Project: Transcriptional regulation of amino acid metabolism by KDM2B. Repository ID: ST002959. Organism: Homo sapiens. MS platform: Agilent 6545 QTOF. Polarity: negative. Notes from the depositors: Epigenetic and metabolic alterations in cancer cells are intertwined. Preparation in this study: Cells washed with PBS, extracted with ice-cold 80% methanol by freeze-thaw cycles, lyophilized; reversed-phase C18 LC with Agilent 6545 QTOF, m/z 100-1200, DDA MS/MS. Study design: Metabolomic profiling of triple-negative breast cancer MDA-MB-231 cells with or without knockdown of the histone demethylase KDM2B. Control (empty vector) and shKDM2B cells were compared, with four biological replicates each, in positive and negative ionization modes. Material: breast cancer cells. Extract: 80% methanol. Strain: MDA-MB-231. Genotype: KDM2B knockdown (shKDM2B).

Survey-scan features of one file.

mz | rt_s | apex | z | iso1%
503.1310 | 997 | 5.6e4 | 1 | 35
129.0199 | 998 | 5.3e4 | - | -
579.0285 | 998 | 4.1e4 | - | -
417.0179 | 998 | 3.6e4 | - | -
146.0303 | 998 | 3.8e4 | - | -
333.0805 | 999 | 8.8e4 | - | -
371.2437 | 1000 | 3.5e4 | - | -
538.3154 | 1001 | 9.3e4 | 1 | 32
279.1634 | 1001 | 7.4e4 | - | -
288.0769 | 1001 | 5.3e4 | - | -
257.1759 | 1002 | 6.8e4 | - | -
413.0247 | 1003 | 3.7e4 | - | -
445.0310 | 1004 | 3.5e4 | - | -
243.1962 | 1004 | 1.3e5 | 1 | 17
417.0003 | 1005 | 4.0e4 | - | -
136.9901 | 1006 | 1.1e5 | - | -
247.0280 | 1006 | 2.3e5 | - | -
305.1870 | 1006 | 5.6e4 | - | -
271.2284 | 1007 | 3.3e5 | 1 | 19
315.2543 | 1007 | 1.7e5 | 1 | 21
285.2436 | 1007 | 7.4e4 | 1 | 20
160.0268 | 1007 | 4.4e4 | - | -
146.0303 | 1007 | 3.9e4 | - | -
588.2979 | 1008 | 6.9e4 | 1 | 30
288.0769 | 1008 | 4.7e4 | - | -
146.0111 | 1009 | 4.4e4 | - | -
451.0379 | 1009 | 4.0e4 | - | -
206.0498 | 1010 | 1.0e5 | - | -
249.1498 | 1011 | 9.4e4 | - | -
180.8987 | 1011 | 6.9e4 | - | -
161.0231 | 1011 | 4.2e4 | - | -
288.0348 | 1012 | 5.6e4 | - | -
416.3386 | 1012 | 5.2e4 | - | -
291.0657 | 1013 | 1.5e5 | - | -
393.0181 | 1013 | 3.6e4 | - | -
451.0023 | 1014 | 3.8e4 | - | -
538.3154 | 1015 | 9.2e4 | 1 | 28
451.0380 | 1017 | 4.2e4 | - | -
321.1743 | 1018 | 5.9e4 | - | -
343.2489 | 1018 | 5.8e4 | - | -
288.0769 | 1018 | 4.6e4 | - | -
500.2795 | 1019 | 3.3e5 | 1 | 29
313.2390 | 1019 | 2.2e5 | 1 | 19
197.8072 | 1020 | 1.4e5 | - | -
588.3307 | 1020 | 1.2e5 | 1 | 33
423.3268 | 1020 | 4.4e4 | 1 | 37
283.0007 | 1020 | 3.9e4 | - | -
403.0209 | 1020 | 3.5e4 | - | -
564.3308 | 1021 | 6.1e4 | 1 | 32
136.9086 | 1021 | 3.4e4 | - | -
315.2176 | 1021 | 5.2e4 | - | -
337.2000 | 1021 | 4.6e4 | - | -
128.9957 | 1023 | 4.5e4 | - | -
206.0496 | 1023 | 9.2e4 | - | -
451.0384 | 1023 | 4.8e4 | - | -
277.1919 | 1024 | 4.2e4 | - | -
195.8100 | 1024 | 1.2e5 | - | -
206.0164 | 1024 | 9.1e4 | - | -
333.2204 | 1025 | 3.5e4 | - | -
160.9753 | 1025 | 4.3e4 | - | -
417.0174 | 1025 | 3.5e4 | - | -
315.2538 | 1028 | 9.5e4 | 1 | 20
161.0232 | 1029 | 4.0e4 | - | -
321.2105 | 1029 | 3.9e4 | - | -
379.1567 | 1031 | 7.0e4 | 1 | 32
397.2269 | 1031 | 2.0e5 | 1 | 23
188.9323 | 1031 | 5.5e4 | - | -
443.3495 | 1033 | 1.3e5 | 1 | 27
257.2121 | 1033 | 2.0e5 | 1 | 18
129.0198 | 1033 | 4.1e4 | - | -
283.2277 | 1033 | 4.0e4 | - | -
449.0058 | 1034 | 4.1e4 | - | -
285.2435 | 1034 | 3.8e4 | - | -
288.0769 | 1034 | 4.5e4 | - | -
417.0004 | 1034 | 3.5e4 | - | -
297.2432 | 1038 | 1.8e5 | 1 | 21
540.3322 | 1039 | 3.1e5 | 1 | 34
283.0215 | 1039 | 3.6e4 | - | -
421.2273 | 1040 | 9.9e4 | 1 | 25
441.2525 | 1040 | 8.0e4 | 1 | 35
161.0232 | 1041 | 4.2e4 | - | -
349.0125 | 1042 | 4.7e4 | - | -
339.2150 | 1042 | 1.0e5 | 1 | 21
317.2335 | 1042 | 6.3e4 | - | -
465.2892 | 1043 | 1.5e5 | 1 | 28
327.2538 | 1043 | 9.1e4 | 1 | 21
349.0560 | 1043 | 4.5e4 | - | -
383.3172 | 1043 | 4.4e4 | - | -
613.4290 | 1043 | 3.5e4 | - | -
413.0246 | 1044 | 3.9e4 | - | -
180.8987 | 1045 | 6.4e4 | - | -
363.0082 | 1045 | 4.2e4 | - | -
449.0058 | 1045 | 3.7e4 | - | -
160.9753 | 1045 | 3.5e4 | - | -
467.3047 | 1046 | 6.7e4 | 1 | 27
283.0005 | 1046 | 3.7e4 | - | -
377.2730 | 1046 | 4.2e4 | - | -
485.2786 | 1046 | 3.9e4 | - | -
297.2433 | 1047 | 2.7e5 | 1 | 22
323.1901 | 1047 | 1.2e5 | 1 | 18
